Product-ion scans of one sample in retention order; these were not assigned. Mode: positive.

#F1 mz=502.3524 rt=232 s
502.350 100
500.303 10
470.321 21
446.266 8
433.274 10
405.276 8
403.164 9
314.211 13
305.190 8
250.135 8

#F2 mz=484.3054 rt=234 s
484.311 100
482.289 14
482.147 15
438.193 15
409.158 14
393.289 14
300.015 24
232.152 17
219.129 16
191.105 17

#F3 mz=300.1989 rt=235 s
287.157 100
264.998 62
255.076 32
227.105 65
220.211 54
217.088 88
203.144 66
201.117 82
191.133 67
185.969 23

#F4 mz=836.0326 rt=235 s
836.024 56
810.002 18
807.999 100
658.647 21
622.196 17
602.240 18
527.565 24
487.656 20
439.233 17
297.136 20

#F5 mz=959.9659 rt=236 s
957.995 100
875.819 25
839.653 24
763.087 22
742.635 20
606.770 23
606.217 23
558.162 21
500.197 22
489.484 24

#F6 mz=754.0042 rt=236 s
739.640 11
713.960 29
712.199 15
711.967 100
660.758 10
462.063 11
425.135 11
309.115 12
255.092 11
245.100 10

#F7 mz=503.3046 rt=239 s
486.320 100
420.899 45
420.304 47
360.993 44
325.054 47
323.072 48
267.124 45
257.186 53
255.173 42
213.123 59

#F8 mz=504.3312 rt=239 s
504.332 100
502.352 21
486.343 20
469.300 24
442.295 18
346.179 20
335.248 19
304.203 19
291.991 20
268.182 24

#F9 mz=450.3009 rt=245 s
450.299 100
448.276 10
414.268 16
379.234 12
367.148 9
311.113 10
298.168 10
197.153 12
185.132 13
183.051 11

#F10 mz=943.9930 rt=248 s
943.989 100
692.137 18
658.059 18
617.123 20
613.648 19
509.197 23
469.145 19
395.173 20
367.148 29
352.084 18

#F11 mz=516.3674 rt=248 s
516.365 100
513.310 11
474.338 13
452.307 13
430.294 14
386.477 14
347.069 11
267.158 12
266.050 12
216.173 11

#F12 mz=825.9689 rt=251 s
825.966 100
657.219 10
650.131 9
633.192 10
619.148 8
529.296 7
452.008 8
441.175 8
328.117 8
206.161 8

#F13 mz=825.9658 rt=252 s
825.970 100
822.002 14
545.018 8
543.091 9
469.915 11
455.281 8
454.436 8
443.187 8
429.074 7
199.068 8

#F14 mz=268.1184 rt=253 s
243.067 8
239.012 12
223.024 9
209.130 8
209.102 8
208.096 100
194.128 11
191.017 10
186.017 11
176.075 11

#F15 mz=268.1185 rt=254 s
256.874 7
222.048 7
209.143 6
209.105 13
208.220 6
208.095 100
207.140 12
190.087 11
175.083 6
170.993 8

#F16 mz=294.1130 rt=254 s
292.101 31
264.098 12
255.158 10
202.081 22
201.076 100
200.072 25
198.089 11
186.088 12
182.059 23
173.108 11

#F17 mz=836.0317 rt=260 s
836.033 70
807.998 100
789.970 13
640.547 12
441.182 13
389.196 12
325.123 12
289.096 14
272.100 14
195.070 14

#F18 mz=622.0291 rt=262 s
622.031 100
611.313 15
593.291 13
501.715 12
438.760 16
427.041 12
377.202 12
357.084 12
313.144 12
290.175 12

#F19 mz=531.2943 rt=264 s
531.302 52
529.313 30
409.253 23
404.430 23
365.091 21
289.149 22
287.055 100
203.114 22
201.126 31
179.111 25

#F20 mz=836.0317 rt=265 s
836.030 100
808.005 59
806.218 16
736.226 16
671.691 20
606.119 19
521.348 17
500.191 17
414.953 16
308.065 19

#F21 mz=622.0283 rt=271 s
622.028 100
620.195 17
558.043 15
519.524 18
446.263 18
364.143 15
356.112 20
292.150 15
278.943 15
236.127 18

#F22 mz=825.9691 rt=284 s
825.967 100
822.036 7
693.931 7
569.231 6
559.815 6
512.252 6
403.312 6
350.293 5
289.223 5
281.056 6

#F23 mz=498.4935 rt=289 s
465.283 48
464.288 100
417.275 33
350.359 24
329.221 23
325.105 32
312.718 21
237.134 21
229.159 23
185.132 21

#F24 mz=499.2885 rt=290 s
499.288 100
439.268 7
427.318 8
369.070 8
332.932 7
271.168 9
249.165 12
215.172 12
201.166 8
166.952 7

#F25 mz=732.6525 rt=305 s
732.649 100
679.256 15
590.583 13
550.206 14
528.986 15
527.359 16
525.274 12
513.229 13
442.483 15
331.089 14

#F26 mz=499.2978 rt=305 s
499.296 100
497.330 29
454.273 22
446.307 26
420.302 26
253.198 24
233.162 29
205.152 27
191.143 23
185.127 22

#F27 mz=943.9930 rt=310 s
943.992 100
941.504 20
835.249 24
716.113 21
712.235 21
579.180 27
404.227 30
371.110 20
356.069 20
351.206 21

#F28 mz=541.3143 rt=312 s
541.309 100
539.316 23
524.300 17
523.295 18
517.110 14
453.520 14
355.146 14
301.217 14
267.140 14
258.154 13

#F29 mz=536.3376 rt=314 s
534.371 21
501.329 19
479.233 17
422.149 18
392.318 17
345.162 18
318.241 16
258.922 22
184.073 100
175.152 17

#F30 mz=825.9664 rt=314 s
825.966 100
822.010 11
643.165 8
636.152 7
610.142 7
564.172 7
466.200 7
372.405 8
358.046 9
217.165 7

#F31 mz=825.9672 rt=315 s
825.972 100
822.022 20
693.999 12
692.649 11
636.770 11
558.514 10
434.109 11
365.105 10
272.073 14
249.147 12

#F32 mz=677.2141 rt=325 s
677.218 100
675.406 9
675.195 11
659.193 9
581.067 8
475.654 10
446.299 8
355.250 10
307.059 10
300.159 9

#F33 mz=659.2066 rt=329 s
659.204 100
638.484 14
625.334 11
615.922 12
607.217 11
597.376 14
545.158 10
472.172 13
453.190 12
432.990 11

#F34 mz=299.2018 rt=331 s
299.197 100
284.183 26
280.954 10
257.258 11
253.194 30
238.172 19
225.075 14
211.146 16
197.133 15
171.114 12

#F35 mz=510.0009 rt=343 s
508.393 74
507.292 77
480.478 100
443.489 95
442.487 74
391.144 86
386.978 72
343.098 66
285.191 70
222.078 69

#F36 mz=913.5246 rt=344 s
590.423 44
589.425 100
572.401 14
529.305 16
438.331 28
437.340 51
426.343 22
425.336 96
410.180 20
409.171 25

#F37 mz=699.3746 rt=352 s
696.363 68
537.291 69
485.127 55
443.009 54
437.188 88
376.235 63
304.162 58
243.028 100
215.183 70
203.184 88

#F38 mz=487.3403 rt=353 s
487.345 94
485.328 93
469.334 29
452.324 59
451.321 100
433.307 45
421.321 29
406.311 33
405.313 93
217.159 32

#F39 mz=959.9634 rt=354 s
957.996 100
940.986 25
923.443 27
686.179 23
487.332 22
474.361 22
455.683 28
437.189 23
400.106 24
333.208 24

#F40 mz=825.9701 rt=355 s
825.966 100
822.011 9
693.960 9
674.243 7
467.180 8
426.063 9
371.106 7
353.263 8
297.118 8
278.079 8

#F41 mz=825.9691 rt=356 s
825.960 100
794.233 13
732.309 11
658.809 10
585.483 10
480.569 12
369.228 11
300.109 12
279.230 10
187.077 10

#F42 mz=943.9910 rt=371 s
941.458 76
818.657 100
660.949 84
560.308 72
536.219 73
507.658 84
503.178 71
450.260 83
287.047 73
284.158 81

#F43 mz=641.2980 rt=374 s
639.419 24
623.277 33
597.304 45
581.266 49
554.282 34
553.286 22
538.293 56
537.283 100
510.304 34
413.139 29

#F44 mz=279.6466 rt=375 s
263.163 29
263.129 43
255.122 29
246.988 29
241.105 63
240.102 100
233.166 38
228.972 53
197.117 56
184.074 97

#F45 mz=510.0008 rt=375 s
508.295 87
490.774 78
438.215 76
424.484 76
421.254 78
404.994 81
395.480 83
332.977 100
285.213 72
189.161 83

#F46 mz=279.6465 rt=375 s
272.899 14
270.042 15
251.115 16
249.159 19
240.099 100
213.167 14
202.168 14
184.077 23
181.018 20
175.119 15

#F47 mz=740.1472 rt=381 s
737.376 40
599.516 39
542.308 48
478.267 44
473.201 64
337.200 53
319.198 57
280.144 100
240.096 72
184.070 64

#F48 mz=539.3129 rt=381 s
537.356 5
509.778 10
502.330 5
484.246 9
483.249 100
474.199 5
473.198 8
455.193 4
359.256 4
338.278 5

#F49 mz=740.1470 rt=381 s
737.512 41
737.325 45
719.324 45
702.274 51
594.699 40
504.098 38
476.340 40
446.169 39
319.201 40
280.147 100

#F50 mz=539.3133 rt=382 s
539.315 14
537.356 10
502.323 10
502.263 17
483.249 100
473.198 19
404.499 11
294.169 9
291.190 9
280.148 12

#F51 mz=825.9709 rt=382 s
825.962 100
822.008 19
789.969 9
601.717 12
491.327 9
483.282 10
375.162 10
333.110 10
329.995 9
265.062 11

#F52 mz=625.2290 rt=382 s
625.227 100
622.025 12
567.216 32
566.213 64
565.209 52
542.207 9
521.217 8
520.208 11
496.203 6
377.093 6

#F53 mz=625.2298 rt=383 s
625.236 66
623.392 8
622.028 10
567.217 21
566.212 60
565.207 100
542.219 18
521.206 7
520.214 7
279.145 7

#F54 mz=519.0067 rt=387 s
517.352 34
502.323 19
433.478 22
424.471 25
395.479 38
386.477 21
337.274 23
312.957 19
271.147 21
184.073 100

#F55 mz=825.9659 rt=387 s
825.965 100
822.028 7
720.437 7
641.366 7
527.303 8
497.325 8
389.181 8
376.088 6
338.985 7
254.071 6

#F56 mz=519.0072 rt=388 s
517.301 37
433.950 19
425.278 24
420.948 20
377.969 19
307.169 20
283.196 19
237.024 31
207.129 22
184.074 100

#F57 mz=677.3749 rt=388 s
677.374 100
675.392 6
616.276 5
584.266 5
577.318 5
515.324 5
408.118 6
340.021 5
234.919 5
222.091 5

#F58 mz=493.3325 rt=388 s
493.328 100
420.675 13
358.279 12
314.272 12
313.275 43
261.188 17
257.242 19
244.188 19
215.174 12
184.088 16

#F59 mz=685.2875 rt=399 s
685.281 100
625.276 20
600.285 41
599.279 33
598.282 66
568.252 27
567.274 35
539.270 17
538.258 25
251.101 17

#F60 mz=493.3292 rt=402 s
493.324 100
477.342 8
386.310 8
279.180 8
267.213 9
237.158 8
225.088 8
202.122 10
190.122 7
184.080 8

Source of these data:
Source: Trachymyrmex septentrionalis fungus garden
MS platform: maXis
Study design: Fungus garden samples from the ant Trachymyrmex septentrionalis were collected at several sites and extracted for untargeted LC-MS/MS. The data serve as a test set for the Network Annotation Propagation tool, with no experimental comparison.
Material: fungus garden
Method: C18 reversed phase, ESI, maXis Q-TOF
Extract: dichloromethane/methanol
Dataset: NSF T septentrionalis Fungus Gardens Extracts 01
